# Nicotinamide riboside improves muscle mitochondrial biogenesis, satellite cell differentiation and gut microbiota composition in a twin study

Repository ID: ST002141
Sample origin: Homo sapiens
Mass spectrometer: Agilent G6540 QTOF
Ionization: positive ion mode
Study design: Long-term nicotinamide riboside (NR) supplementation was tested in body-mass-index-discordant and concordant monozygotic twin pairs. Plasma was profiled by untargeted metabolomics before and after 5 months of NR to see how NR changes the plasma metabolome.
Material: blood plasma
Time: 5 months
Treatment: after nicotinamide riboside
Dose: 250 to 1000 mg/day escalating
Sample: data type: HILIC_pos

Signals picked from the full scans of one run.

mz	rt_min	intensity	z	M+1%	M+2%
283.282	12.15	5.3e2	-	-	-
272.258	12.15	4.9e2	-	-	-
407.340	12.15	4.6e2	-	-	-
167.154	12.15	3.9e2	-	-	-
193.142	12.16	1.3e3	-	-	-
277.200	12.16	7.6e2	-	-	-
496.341	12.16	6.2e2	-	-	-
171.101	12.16	6.1e2	-	-	-
372.273	12.16	6.0e2	-	-	-
138.103	12.16	5.4e2	-	-	-
197.127	12.16	5.3e2	-	-	-
172.098	12.16	5.1e2	-	-	-
349.296	12.16	4.0e2	-	-	-
208.134	12.16	3.9e2	-	-	-
306.279	12.16	3.8e2	-	-	-
128.107	12.17	6.5e2	-	-	-
294.252	12.17	4.3e2	-	-	-
453.346	12.17	4.0e2	-	-	-
170.153	12.18	4.2e2	-	-	-
356.316	12.18	4.1e2	-	-	-
198.159	12.18	4.0e2	-	-	-
541.450	12.20	7.9e2	-	-	-
298.246	12.20	5.2e2	-	-	-
199.179	12.20	5.1e2	-	-	-
169.133	12.20	4.8e2	-	-	-
484.397	12.20	3.9e2	-	-	-
393.319	12.20	3.7e2	-	-	-
279.159	12.21	6.3e2	-	-	-
547.400	12.21	4.9e2	-	-	-
267.231	12.21	4.4e2	-	-	-
151.129	12.21	4.4e2	-	-	-
410.348	12.21	4.0e2	-	-	-
208.131	12.22	6.2e2	-	-	-
174.128	12.22	6.1e2	-	-	-
283.175	12.22	6.0e2	-	-	-
364.307	12.22	5.3e2	-	-	-
251.153	12.22	5.0e2	-	-	-
227.171	12.23	2.0e3	-	-	-
323.286	12.23	5.1e2	-	-	-
601.476	12.23	5.1e2	-	-	-
173.129	12.23	4.3e2	-	-	-
209.200	12.23	4.1e2	-	-	-
258.222	12.23	3.9e2	-	-	-
312.158	12.24	6.2e2	-	-	-
234.221	12.24	5.6e2	-	-	-
392.342	12.24	5.0e2	-	-	-
147.055	12.24	4.8e2	-	-	-
379.325	12.24	4.3e2	-	-	-
156.113	12.25	6.6e2	-	-	-
277.198	12.25	4.7e2	-	-	-
318.024	12.25	4.5e2	-	-	-
300.202	12.26	7.2e2	-	-	-
256.175	12.26	5.7e2	-	-	-
185.129	12.26	4.0e2	-	-	-
227.212	12.27	5.2e2	-	-	-
679.512	12.27	5.1e2	-	-	-
396.358	12.27	4.1e2	-	-	-
400.305	12.27	3.9e2	-	-	-
323.289	12.27	3.7e2	-	-	-
171.149	12.28	7.3e2	-	-	-
429.336	12.28	4.6e2	-	-	-
225.120	12.28	4.1e2	-	-	-
115.087	12.28	3.9e2	-	-	-
199.131	12.30	1.0e3	-	-	-
144.138	12.30	4.2e2	-	-	-
110.059	12.30	3.9e2	-	-	-
462.319	12.31	4.8e2	-	-	-
369.348	12.31	4.4e2	-	-	-
133.078	12.31	4.4e2	-	-	-
484.339	12.31	3.7e2	-	-	-
334.309	12.32	8.2e2	-	-	-
224.133	12.32	4.6e2	-	-	-
629.500	12.32	4.6e2	-	-	-
127.086	12.32	4.4e2	-	-	-
194.153	12.32	3.9e2	-	-	-
484.409	12.33	6.8e2	-	-	-
347.312	12.33	6.2e2	-	-	-
223.990	12.33	5.5e2	-	-	-
251.155	12.34	7.3e2	-	-	-
210.159	12.34	4.6e2	-	-	-
216.195	12.35	8.2e2	-	-	-
356.074	12.35	5.4e2	-	-	-
235.132	12.35	4.8e2	-	-	-
208.135	12.35	4.3e2	-	-	-
198.158	12.35	3.7e2	-	-	-
406.199	12.36	5.1e2	-	-	-
318.024	12.36	4.3e2	-	-	-
383.397	12.36	4.1e2	-	-	-
327.206	12.36	4.0e2	-	-	-
372.344	12.37	6.2e2	-	-	-
352.322	12.37	5.4e2	-	-	-
169.129	12.37	4.4e2	-	-	-
183.101	12.37	3.9e2	-	-	-
267.224	12.37	3.7e2	-	-	-
333.297	12.38	8.4e2	-	-	-
306.276	12.38	5.7e2	-	-	-
318.314	12.38	4.6e2	-	-	-
294.255	12.39	4.6e2	-	-	-
212.173	12.40	6.3e2	-	-	-
182.963	12.40	5.0e2	-	-	-
256.177	12.41	5.9e2	-	-	-
185.165	12.41	5.8e2	-	-	-
184.145	12.41	4.3e2	-	-	-
319.284	12.42	7.4e2	-	-	-
170.130	12.42	4.5e2	-	-	-
178.158	12.43	8.4e2	-	-	-
214.252	12.43	5.2e2	-	-	-
121.088	12.43	3.7e2	-	-	-
211.089	12.43	3.7e2	-	-	-
193.144	12.44	5.5e2	-	-	-
213.196	12.45	6.5e2	-	-	-
298.247	12.45	4.3e2	-	-	-
398.373	12.45	4.0e2	-	-	-
